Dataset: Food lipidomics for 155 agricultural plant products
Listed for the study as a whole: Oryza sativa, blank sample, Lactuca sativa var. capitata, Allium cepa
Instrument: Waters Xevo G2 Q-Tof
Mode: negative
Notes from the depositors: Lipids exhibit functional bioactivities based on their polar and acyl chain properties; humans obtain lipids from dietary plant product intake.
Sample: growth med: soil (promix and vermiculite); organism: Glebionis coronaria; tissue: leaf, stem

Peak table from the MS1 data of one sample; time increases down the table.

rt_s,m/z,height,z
404,1441.908,2.9e2,-
404,793.440,4.9e2,-
404,197.809,3.4e2,-
404,854.672,2.5e2,-
404,923.697,2.2e2,-
404,939.523,2.1e2,-
404,1035.808,2.0e2,-
404,123.053,2.0e2,-
404,201.956,2.0e2,-
404,517.459,1.8e2,-
405,320.720,1.7e2,-
405,868.677,2.1e2,-
405,914.702,2.0e2,-
405,698.475,1.7e2,-
405,938.544,3.0e2,-
405,1465.919,2.3e2,-
406,647.541,2.6e2,-
406,940.537,1.6e2,-
406,1035.789,2.2e2,-
406,219.847,2.1e2,-
406,1008.784,1.7e2,-
406,130.043,1.6e2,-
406,696.485,6.2e2,-
406,158.975,4.6e2,-
406,870.615,2.8e2,-
406,137.010,2.3e2,-
407,534.497,4.7e2,-
407,937.547,3.6e2,-
407,322.714,2.8e2,-
407,697.475,3.1e2,-
407,769.443,2.0e2,-
407,195.807,3.3e2,-
408,1131.765,2.1e2,1
408,698.490,1.7e2,-
408,136.049,1.5e2,-
408,1096.796,3.8e2,-
408,430.624,1.9e2,-
408,669.444,3.0e2,-
408,320.713,2.4e2,-
409,691.443,4.6e2,-
409,694.455,4.0e2,-
409,1465.909,1.5e2,-
409,106.041,3.8e2,-
409,534.496,1.5e2,-
409,951.521,2.7e2,-
409,124.052,2.0e2,-
410,197.808,4.2e2,-
410,1052.771,1.7e2,-
410,231.929,1.7e2,-
410,127.052,1.5e2,-
410,481.486,5.1e2,-
411,158.972,4.2e2,-
411,673.474,4.0e2,-
411,1113.741,1.6e2,-
411,136.055,1.4e2,-
411,533.500,4.5e2,-
411,769.423,2.4e2,-
411,694.469,2.3e2,-
411,1059.820,2.2e2,-
411,123.058,1.5e2,-
411,793.441,4.2e2,-
411,842.584,1.7e2,-
412,619.562,2.2e2,-
412,109.042,4.3e2,-
412,195.817,3.0e2,-
412,1053.729,1.9e2,-
412,1061.778,5.5e2,-
412,669.457,4.6e2,-
412,938.541,3.3e2,-
413,1063.799,1.6e2,-
414,1468.938,2.3e2,-
414,195.813,2.2e2,-
414,670.447,2.0e2,-
414,124.049,1.7e2,-
415,925.608,2.6e2,1
415,546.506,2.3e2,-
415,1543.928,1.6e2,-
415,606.586,1.4e2,-
416,195.809,2.6e2,-
416,1448.969,2.6e2,-
416,534.494,1.4e2,-
416,870.634,3.3e2,-
417,826.561,1.7e2,-
417,696.467,5.1e2,-
417,107.027,3.2e2,-
417,938.539,2.9e2,1
417,125.036,1.6e2,-
417,219.842,1.5e2,-
417,670.441,1.4e2,-
417,100.930,4.3e2,-
417,673.466,2.4e2,-
417,479.490,1.4e2,-
418,697.488,3.9e2,-
418,142.885,2.9e2,-
418,803.560,1.7e2,-
418,913.710,1.5e2,-
418,644.569,2.1e2,-
418,942.722,1.9e2,-
418,546.500,1.9e2,-
418,1443.941,5.0e2,-
